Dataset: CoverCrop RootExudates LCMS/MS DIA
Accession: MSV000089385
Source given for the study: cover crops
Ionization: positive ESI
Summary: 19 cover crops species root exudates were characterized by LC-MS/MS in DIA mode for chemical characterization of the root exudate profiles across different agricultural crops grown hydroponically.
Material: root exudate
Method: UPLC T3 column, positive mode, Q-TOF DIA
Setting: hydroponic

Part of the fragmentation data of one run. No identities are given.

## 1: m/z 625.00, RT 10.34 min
<peaks>
1) 84.960|4
2) 98.962|9
3) 100.076|5
4) 133.087|4
5) 135.045|4
6) 201.047|11
7) 279.094|10
8) 327.229|4
9) 340.394|37
10) 341.267|9
11) 341.398|9
12) 355.281|6
13) 361.272|10
14) 365.147|6
15) 371.163|20
16) 376.320|7
17) 382.238|12
18) 385.292|59
19) 386.296|12
20) 404.221|6
21) 419.233|5
22) 438.288|12
23) 438.789|5
24) 443.241|6
25) 460.299|4
26) 463.303|4
27) 479.263|9
28) 481.214|7
29) 487.232|100
30) 488.235|19
31) 489.232|6
32) 503.205|16
33) 507.327|5
34) 533.346|5
35) 551.351|6
36) 595.381|6
</peaks>

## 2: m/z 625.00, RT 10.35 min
<peaks>
1) 98.962|10
2) 100.076|5
3) 135.044|10
4) 201.047|11
5) 279.093|9
6) 340.394|34
7) 341.265|7
8) 341.398|7
9) 355.283|6
10) 361.272|7
11) 365.147|5
12) 371.163|18
13) 376.318|7
14) 382.238|25
15) 383.240|6
16) 385.293|61
17) 386.296|11
18) 399.273|8
19) 404.221|14
20) 405.224|5
21) 419.231|5
22) 438.287|15
23) 438.789|5
24) 443.240|5
25) 460.299|5
26) 463.295|6
27) 479.263|15
28) 481.216|9
29) 487.232|100
30) 488.235|19
31) 489.232|6
32) 503.205|18
33) 507.327|7
34) 533.348|6
35) 551.353|5
36) 595.380|5
</peaks>

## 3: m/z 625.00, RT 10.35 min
<peaks>
1) 84.960|5
2) 98.962|10
3) 100.076|6
4) 135.044|17
5) 201.047|10
6) 279.095|11
7) 318.165|5
8) 340.394|28
9) 341.267|9
10) 341.398|5
11) 355.282|6
12) 361.273|6
13) 365.147|5
14) 371.164|16
15) 376.319|6
16) 382.238|45
17) 383.242|11
18) 385.293|65
19) 386.295|12
20) 399.273|13
21) 404.221|25
22) 405.225|6
23) 419.235|5
24) 438.288|15
25) 438.789|7
26) 463.301|5
27) 479.263|20
28) 481.215|7
29) 487.232|100
30) 488.235|19
31) 489.234|6
32) 503.205|17
33) 507.328|7
34) 533.347|6
35) 551.354|7
36) 595.382|6
</peaks>

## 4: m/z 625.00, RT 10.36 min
<peaks>
1) 84.961|5
2) 98.962|12
3) 100.077|6
4) 135.044|25
5) 201.047|12
6) 279.095|12
7) 318.163|6
8) 340.395|27
9) 341.267|9
10) 341.398|6
11) 355.282|7
12) 361.273|5
13) 365.146|5
14) 371.163|17
15) 382.238|70
16) 383.241|18
17) 385.293|73
18) 386.296|15
19) 399.272|20
20) 404.221|41
21) 405.223|10
22) 419.234|7
23) 438.287|20
24) 438.789|9
25) 460.300|6
26) 479.263|27
27) 480.268|7
28) 481.216|9
29) 487.232|100
30) 488.235|19
31) 489.231|6
32) 503.206|16
33) 507.328|9
34) 533.347|7
35) 551.355|8
36) 595.380|6
</peaks>

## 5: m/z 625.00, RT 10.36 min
<peaks>
1) 84.960|7
2) 98.962|13
3) 100.076|8
4) 135.044|32
5) 201.047|15
6) 279.095|15
7) 318.163|8
8) 340.394|25
9) 341.267|11
10) 355.282|7
11) 371.163|17
12) 382.238|89
13) 383.241|21
14) 385.293|82
15) 386.296|14
16) 399.273|27
17) 400.276|6
18) 404.220|48
19) 405.224|12
20) 419.235|8
21) 438.287|25
22) 438.789|12
23) 460.301|6
24) 479.263|34
25) 480.266|8
26) 481.214|8
27) 487.232|100
28) 488.235|18
29) 489.232|6
30) 503.205|16
31) 507.329|9
32) 533.348|9
33) 551.355|10
34) 561.398|6
35) 575.382|6
36) 595.382|9
</peaks>

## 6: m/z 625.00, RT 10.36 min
<peaks>
1) 84.960|8
2) 98.961|16
3) 100.076|9
4) 135.044|36
5) 201.047|18
6) 279.094|16
7) 318.162|9
8) 340.395|25
9) 341.267|14
10) 355.282|8
11) 371.163|20
12) 382.238|96
13) 383.242|25
14) 385.292|97
15) 386.296|18
16) 395.184|7
17) 399.273|33
18) 404.220|53
19) 405.222|13
20) 419.237|10
21) 429.319|9
22) 438.288|33
23) 438.788|14
24) 460.299|6
25) 479.263|40
26) 480.268|9
27) 481.216|10
28) 487.231|100
29) 488.234|19
30) 489.232|6
31) 503.206|16
32) 507.327|8
33) 533.346|11
34) 551.354|13
35) 575.376|7
36) 595.380|11
</peaks>

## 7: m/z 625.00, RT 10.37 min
<peaks>
1) 84.961|9
2) 98.962|19
3) 100.076|10
4) 133.087|8
5) 135.044|31
6) 201.047|17
7) 279.093|21
8) 318.163|9
9) 340.394|25
10) 341.266|14
11) 355.282|11
12) 371.164|19
13) 382.238|82
14) 383.241|19
15) 385.293|100
16) 386.295|20
17) 395.184|13
18) 399.273|35
19) 404.220|45
20) 405.224|11
21) 419.236|10
22) 429.319|18
23) 438.287|38
24) 438.790|16
25) 443.303|8
26) 479.263|37
27) 480.266|10
28) 481.219|7
29) 487.232|92
30) 488.234|17
31) 503.206|14
32) 507.328|8
33) 533.343|11
34) 551.355|14
35) 561.396|7
36) 595.382|16
</peaks>

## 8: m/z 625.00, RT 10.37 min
<peaks>
1) 84.960|11
2) 98.962|22
3) 100.076|12
4) 100.957|8
5) 133.087|9
6) 135.044|20
7) 186.186|15
8) 201.046|19
9) 279.094|22
10) 340.395|21
11) 341.267|15
12) 355.282|13
13) 371.163|18
14) 382.238|62
15) 383.241|14
16) 385.292|100
17) 386.296|20
18) 395.185|22
19) 399.273|28
20) 404.220|33
21) 405.226|9
22) 419.239|9
23) 429.318|33
24) 438.288|48
25) 438.788|17
26) 443.298|16
27) 479.263|35
28) 480.267|9
29) 487.232|79
30) 488.235|13
31) 503.206|13
32) 507.328|8
33) 531.352|9
34) 533.349|13
35) 551.356|14
36) 595.381|18
</peaks>

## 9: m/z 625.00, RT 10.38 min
<peaks>
1) 84.960|11
2) 98.962|20
3) 100.076|12
4) 100.958|9
5) 133.087|12
6) 135.045|11
7) 186.186|26
8) 201.048|24
9) 279.093|25
10) 340.393|19
11) 341.266|15
12) 355.283|17
13) 371.163|18
14) 382.238|35
15) 383.241|9
16) 385.292|100
17) 386.297|21
18) 395.184|36
19) 399.273|18
20) 404.220|20
21) 429.318|53
22) 430.323|11
23) 438.286|48
24) 438.788|23
25) 443.299|31
26) 455.241|16
27) 473.341|9
28) 479.262|25
29) 487.231|65
30) 488.237|12
31) 503.204|12
32) 533.345|13
33) 551.355|14
34) 595.380|19
35) 597.085|18
36) 597.308|10
</peaks>

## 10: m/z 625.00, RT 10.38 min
<peaks>
1) 84.960|12
2) 98.962|24
3) 100.076|14
4) 133.087|14
5) 186.186|42
6) 201.047|25
7) 268.264|17
8) 279.094|27
9) 340.395|20
10) 341.266|14
11) 355.282|23
12) 371.164|18
13) 376.320|12
14) 382.240|19
15) 385.292|100
16) 386.296|18
17) 389.168|13
18) 395.185|63
19) 399.274|12
20) 404.221|11
21) 429.319|83
22) 430.322|17
23) 438.287|58
24) 438.789|29
25) 443.300|52
26) 455.241|26
27) 473.344|17
28) 479.264|21
29) 487.232|53
30) 533.347|17
31) 551.354|14
32) 575.103|17
33) 595.382|19
34) 597.085|51
35) 597.310|13
36) 598.088|14
</peaks>

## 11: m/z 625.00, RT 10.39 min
<peaks>
1) 98.962|23
2) 100.076|13
3) 133.086|12
4) 186.186|40
5) 201.047|26
6) 268.264|18
7) 279.094|24
8) 340.394|15
9) 341.267|11
10) 355.283|22
11) 371.163|14
12) 385.292|77
13) 386.296|16
14) 389.167|17
15) 395.184|81
16) 396.187|13
17) 429.318|97
18) 430.322|21
19) 438.287|50
20) 438.789|23
21) 441.284|11
22) 443.300|70
23) 444.304|13
24) 455.241|30
25) 473.344|26
26) 479.263|14
27) 487.231|36
28) 487.324|10
29) 495.292|10
30) 533.347|15
31) 575.102|36
32) 576.107|11
33) 595.381|17
34) 597.084|100
35) 597.309|13
36) 598.088|31
</peaks>

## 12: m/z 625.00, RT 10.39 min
<peaks>
1) 84.960|6
2) 98.962|13
3) 100.076|6
4) 133.086|6
5) 186.186|25
6) 201.047|14
7) 268.264|9
8) 279.094|14
9) 340.393|7
10) 341.267|6
11) 355.283|11
12) 385.292|41
13) 386.297|8
14) 389.167|14
15) 395.184|62
16) 396.188|10
17) 407.140|8
18) 429.319|71
19) 430.322|16
20) 438.287|30
21) 438.789|12
22) 441.283|7
23) 443.299|48
24) 444.302|10
25) 455.241|19
26) 473.345|25
27) 487.232|14
28) 487.320|6
29) 533.347|10
30) 561.398|6
31) 575.102|38
32) 576.105|10
33) 595.382|8
34) 597.084|100
35) 597.310|8
36) 598.088|30
</peaks>

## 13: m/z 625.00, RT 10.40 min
<peaks>
1) 98.961|9
2) 100.076|5
3) 133.087|5
4) 186.186|13
5) 201.047|10
6) 268.264|5
7) 279.094|9
8) 340.394|5
9) 355.282|7
10) 385.293|29
11) 389.167|12
12) 395.184|57
13) 396.188|10
14) 407.142|7
15) 429.319|53
16) 430.322|12
17) 438.287|20
18) 438.788|9
19) 441.282|5
20) 443.299|33
21) 444.301|7
22) 455.241|12
23) 473.345|25
24) 474.348|5
25) 487.233|6
26) 487.329|8
27) 495.293|5
28) 517.371|6
29) 533.346|7
30) 575.102|39
31) 576.107|12
32) 595.382|5
33) 597.084|100
34) 597.314|5
35) 598.087|30
36) 599.091|6
</peaks>

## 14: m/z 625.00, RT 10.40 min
<peaks>
1) 98.962|7
2) 100.077|5
3) 133.086|4
4) 135.044|4
5) 186.186|7
6) 201.047|8
7) 279.094|9
8) 340.393|4
9) 355.283|6
10) 385.292|24
11) 386.296|5
12) 389.168|14
13) 395.184|61
14) 396.187|10
15) 407.140|8
16) 429.319|48
17) 430.322|10
18) 438.287|17
19) 438.789|8
20) 443.301|27
21) 444.302|5
22) 455.241|8
23) 473.345|30
24) 474.348|7
25) 487.327|11
26) 495.293|4
27) 517.371|8
28) 533.347|6
29) 561.395|5
30) 575.102|41
31) 576.104|12
32) 595.381|4
33) 597.084|100
34) 597.319|4
35) 598.088|31
36) 599.091|6
</peaks>

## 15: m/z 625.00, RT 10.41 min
<peaks>
1) 98.962|7
2) 100.076|5
3) 133.086|5
4) 135.044|12
5) 186.186|4
6) 201.046|10
7) 279.095|10
8) 355.282|5
9) 384.254|7
10) 385.292|24
11) 386.296|5
12) 389.168|18
13) 395.184|70
14) 396.188|12
15) 397.184|5
16) 406.236|4
17) 407.140|10
18) 429.319|47
19) 430.322|11
20) 438.288|19
21) 438.788|7
22) 443.299|21
23) 444.303|5
24) 455.242|6
25) 473.345|40
26) 474.348|9
27) 487.326|17
28) 517.371|14
29) 533.346|6
30) 561.396|7
31) 575.101|42
32) 576.105|13
33) 595.384|4
34) 597.084|100
35) 598.087|30
36) 599.090|5
</peaks>

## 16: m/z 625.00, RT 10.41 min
<peaks>
1) 98.961|9
2) 100.076|6
3) 133.086|7
4) 135.044|42
5) 201.047|12
6) 279.094|13
7) 283.171|8
8) 309.202|5
9) 355.281|6
10) 384.253|23
11) 385.290|27
12) 389.167|25
13) 395.184|100
14) 396.187|18
15) 397.183|6
16) 399.308|5
17) 406.235|16
18) 407.140|14
19) 411.156|6
20) 429.319|53
21) 430.322|11
22) 438.287|20
23) 438.789|9
24) 443.301|19
25) 473.344|55
26) 474.347|14
27) 487.326|33
28) 488.328|7
29) 517.370|26
30) 518.373|6
31) 533.346|9
32) 561.395|14
33) 575.102|41
34) 576.107|12
35) 597.083|95
36) 598.087|29
</peaks>

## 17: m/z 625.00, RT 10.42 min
<peaks>
1) 98.962|9
2) 131.049|8
3) 135.044|80
4) 136.048|6
5) 161.060|10
6) 187.076|7
7) 201.047|9
8) 279.094|10
9) 283.170|15
10) 309.204|6
11) 384.254|46
12) 385.291|21
13) 389.167|23
14) 395.184|100
15) 396.188|17
16) 397.185|6
17) 406.235|34
18) 407.139|13
19) 407.239|8
20) 429.319|46
21) 430.322|10
22) 438.287|17
23) 438.788|7
24) 443.301|11
25) 473.344|54
26) 474.348|13
27) 487.326|39
28) 488.330|10
29) 517.370|32
30) 518.375|9
31) 533.345|8
32) 561.397|18
33) 575.102|24
34) 576.106|7
35) 597.084|56
36) 598.088|16
</peaks>

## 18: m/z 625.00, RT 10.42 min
<peaks>
1) 86.097|8
2) 98.961|6
3) 131.049|10
4) 135.044|100
5) 136.048|9
6) 161.060|13
7) 173.059|6
8) 175.075|7
9) 187.076|10
10) 201.048|8
11) 279.094|8
12) 283.170|19
13) 309.206|7
14) 384.254|60
15) 385.264|18
16) 385.295|7
17) 389.167|18
18) 395.184|77
19) 396.188|14
20) 406.235|43
21) 407.140|10
22) 407.239|11
23) 429.319|33
24) 430.322|7
25) 438.287|12
26) 473.345|40
27) 474.348|8
28) 487.326|33
29) 488.329|7
30) 517.371|29
31) 518.376|8
32) 561.397|18
33) 575.102|8
34) 597.084|21
35) 598.088|6
36) 605.421|6
</peaks>

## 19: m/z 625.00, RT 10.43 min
<peaks>
1) 86.097|7
2) 123.044|5
3) 131.049|10
4) 135.044|100
5) 136.048|8
6) 161.060|12
7) 173.060|5
8) 175.075|6
9) 187.075|10
10) 201.047|5
11) 279.094|6
12) 283.170|18
13) 309.205|6
14) 311.165|5
15) 384.253|60
16) 385.260|16
17) 389.167|12
18) 395.184|57
19) 396.187|10
20) 406.235|44
21) 407.140|7
22) 407.239|11
23) 429.319|24
24) 430.322|5
25) 438.287|8
26) 473.345|26
27) 474.349|6
28) 487.326|24
29) 488.329|4
30) 517.370|25
31) 518.375|6
32) 531.355|6
33) 561.397|18
34) 562.401|5
35) 597.083|7
36) 605.423|8
</peaks>

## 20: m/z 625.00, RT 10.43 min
<peaks>
1) 86.097|8
2) 123.044|6
3) 131.049|9
4) 133.086|4
5) 135.044|100
6) 136.048|8
7) 161.060|13
8) 173.060|5
9) 175.075|7
10) 187.076|10
11) 201.048|5
12) 279.094|4
13) 283.171|18
14) 309.204|6
15) 311.164|6
16) 384.254|60
17) 385.260|15
18) 385.294|4
19) 389.167|10
20) 395.184|51
21) 396.187|9
22) 406.236|44
23) 407.140|6
24) 407.239|11
25) 429.319|20
26) 430.323|5
27) 438.287|6
28) 473.345|22
29) 474.348|5
30) 487.326|17
31) 517.371|24
32) 518.375|6
33) 531.354|9
34) 561.398|20
35) 562.401|5
36) 605.423|10
</peaks>

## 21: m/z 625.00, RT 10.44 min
<peaks>
1) 86.097|8
2) 123.044|6
3) 131.050|10
4) 133.087|5
5) 135.044|100
6) 136.048|7
7) 161.060|12
8) 173.059|5
9) 175.075|6
10) 187.075|9
11) 201.048|5
12) 279.095|5
13) 283.170|18
14) 309.204|6
15) 311.164|5
16) 384.254|62
17) 385.259|16
18) 389.168|11
19) 395.184|54
20) 396.187|10
21) 406.235|45
22) 407.140|6
23) 407.239|11
24) 429.319|21
25) 430.322|4
26) 438.287|5
27) 473.345|21
28) 474.348|5
29) 487.327|14
30) 517.371|26
31) 518.375|6
32) 531.353|15
33) 561.397|24
34) 562.400|7
35) 605.423|15
36) 606.427|5
</peaks>

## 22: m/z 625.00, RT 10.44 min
<peaks>
1) 86.097|7
2) 131.050|9
3) 133.086|7
4) 135.044|100
5) 136.048|8
6) 161.060|13
7) 175.076|6
8) 187.076|11
9) 201.048|6
10) 279.094|6
11) 283.170|20
12) 297.240|7
13) 309.204|7
14) 384.254|64
15) 385.259|17
16) 389.167|14
17) 395.184|69
18) 396.187|12
19) 406.235|46
20) 407.140|8
21) 407.240|11
22) 425.216|7
23) 429.319|26
24) 438.288|7
25) 473.345|28
26) 474.348|7
27) 487.327|11
28) 517.372|32
29) 518.375|8
30) 531.352|27
31) 532.354|7
32) 533.350|6
33) 561.398|35
34) 562.401|10
35) 605.424|25
36) 606.427|7
</peaks>

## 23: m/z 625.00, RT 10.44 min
<peaks>
1) 98.962|8
2) 131.050|10
3) 133.086|13
4) 135.044|100
5) 136.048|8
6) 161.060|12
7) 187.076|9
8) 201.047|10
9) 279.094|10
10) 283.171|21
11) 297.241|10
12) 309.204|10
13) 384.253|62
14) 385.260|17
15) 389.167|20
16) 395.184|98
17) 396.188|17
18) 406.236|45
19) 407.140|12
20) 407.240|11
21) 425.215|20
22) 429.319|37
23) 438.288|10
24) 455.241|10
25) 473.345|44
26) 474.349|10
27) 487.327|10
28) 517.371|44
29) 518.374|12
30) 531.352|49
31) 532.354|11
32) 533.350|9
33) 561.398|54
34) 562.401|15
35) 605.424|42
36) 606.428|13
</peaks>

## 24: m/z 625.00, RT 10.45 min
<peaks>
1) 98.962|8
2) 133.087|15
3) 135.044|59
4) 161.060|7
5) 201.047|11
6) 279.094|11
7) 283.171|12
8) 297.240|10
9) 309.204|8
10) 365.194|8
11) 384.254|38
12) 385.259|10
13) 389.167|22
14) 395.184|100
15) 396.187|18
16) 406.235|25
17) 407.140|14
18) 425.214|40
19) 426.218|7
20) 429.319|36
21) 430.322|8
22) 438.287|10
23) 443.334|8
24) 455.240|15
25) 473.345|47
26) 474.348|10
27) 517.372|47
28) 518.373|11
29) 531.352|56
30) 532.354|12
31) 533.350|10
32) 561.397|60
33) 562.400|16
34) 575.381|11
35) 605.423|52
36) 606.427|16
</peaks>

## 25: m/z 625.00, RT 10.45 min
<peaks>
1) 98.962|9
2) 133.087|17
3) 135.044|31
4) 177.113|7
5) 201.047|10
6) 279.094|11
7) 283.172|8
8) 297.241|10
9) 355.282|8
10) 365.193|15
11) 384.254|18
12) 389.168|21
13) 395.184|100
14) 396.187|17
15) 406.237|12
16) 407.141|14
17) 425.215|65
18) 426.219|14
19) 429.319|37
20) 430.324|8
21) 438.287|11
22) 443.334|10
23) 455.241|19
24) 473.345|53
25) 474.348|12
26) 487.359|8
27) 517.372|50
28) 518.375|11
29) 531.353|55
30) 532.355|14
31) 533.350|9
32) 561.398|60
33) 562.401|17
34) 575.382|19
35) 605.424|60
36) 606.428|17
</peaks>

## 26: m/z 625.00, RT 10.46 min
<peaks>
1) 89.060|9
2) 98.962|9
3) 133.087|19
4) 135.044|14
5) 177.112|8
6) 201.047|12
7) 279.094|11
8) 297.240|8
9) 355.282|8
10) 365.194|23
11) 384.254|9
12) 389.167|23
13) 395.184|100
14) 396.188|17
15) 399.308|9
16) 407.140|14
17) 425.215|100
18) 426.218|19
19) 429.318|35
20) 438.287|11
21) 443.334|12
22) 455.241|27
23) 473.345|53
24) 474.349|13
25) 487.358|8
26) 517.371|53
27) 518.375|14
28) 531.353|47
29) 532.355|11
30) 533.348|11
31) 561.397|59
32) 562.400|17
33) 575.380|30
34) 576.384|9
35) 605.423|64
36) 606.427|19
</peaks>

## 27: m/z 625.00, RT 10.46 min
<peaks>
1) 89.060|6
2) 98.962|8
3) 133.087|17
4) 177.113|7
5) 201.047|10
6) 279.094|10
7) 341.266|13
8) 355.283|6
9) 365.193|22
10) 389.168|16
11) 395.184|75
12) 396.188|13
13) 399.308|7
14) 407.140|9
15) 425.215|100
16) 426.218|20
17) 429.318|25
18) 438.286|8
19) 443.334|10
20) 455.241|25
21) 456.245|6
22) 473.345|44
23) 474.349|10
24) 487.359|9
25) 517.371|45
26) 518.375|12
27) 531.354|26
28) 532.354|6
29) 533.349|8
30) 561.397|47
31) 562.401|13
32) 575.380|31
33) 576.382|9
34) 597.355|5
35) 605.423|49
36) 606.427|14
</peaks>

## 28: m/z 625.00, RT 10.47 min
<peaks>
1) 89.060|8
2) 98.962|8
3) 133.087|16
4) 177.112|8
5) 201.047|9
6) 279.094|9
7) 341.266|22
8) 365.194|23
9) 389.167|14
10) 395.184|62
11) 396.188|11
12) 399.308|7
13) 407.141|8
14) 425.215|100
15) 426.218|20
16) 429.319|21
17) 438.286|7
18) 443.334|10
19) 455.240|30
20) 456.244|7
21) 473.345|39
22) 474.347|8
23) 487.360|8
24) 517.371|44
25) 518.375|11
26) 531.260|5
27) 531.356|17
28) 533.349|7
29) 561.397|46
30) 562.399|12
31) 575.380|32
32) 576.382|9
33) 597.358|6
34) 605.424|41
35) 606.426|12
36) 619.411|5
</peaks>

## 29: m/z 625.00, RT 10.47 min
<peaks>
1) 89.060|8
2) 98.962|9
3) 133.087|19
4) 177.113|7
5) 201.046|9
6) 279.094|11
7) 341.267|49
8) 342.270|8
9) 365.194|22
10) 389.168|13
11) 395.184|61
12) 396.188|10
13) 399.308|9
14) 407.140|8
15) 425.215|100
16) 426.218|19
17) 429.318|21
18) 438.287|7
19) 443.335|12
20) 455.241|42
21) 456.244|10
22) 473.345|38
23) 474.349|9
24) 487.358|11
25) 517.371|50
26) 518.374|13
27) 531.258|10
28) 531.386|7
29) 533.348|8
30) 561.397|53
31) 562.401|14
32) 575.380|35
33) 576.381|8
34) 605.423|47
35) 606.427|15
36) 619.408|8
</peaks>

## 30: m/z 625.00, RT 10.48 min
<peaks>
1) 89.060|12
2) 98.962|13
3) 133.087|26
4) 177.113|11
5) 201.046|13
6) 279.094|15
7) 341.267|95
8) 342.271|18
9) 365.194|21
10) 389.168|16
11) 395.184|73
12) 396.187|12
13) 399.309|12
14) 407.140|9
15) 425.215|100
16) 426.219|19
17) 429.319|30
18) 438.286|9
19) 443.334|18
20) 455.241|62
21) 456.245|14
22) 473.345|46
23) 474.350|10
24) 487.360|17
25) 517.371|66
26) 518.374|16
27) 531.258|17
28) 531.381|15
29) 533.348|10
30) 561.397|71
31) 562.400|19
32) 575.382|40
33) 576.383|10
34) 605.424|62
35) 606.427|19
36) 619.410|17
</peaks>
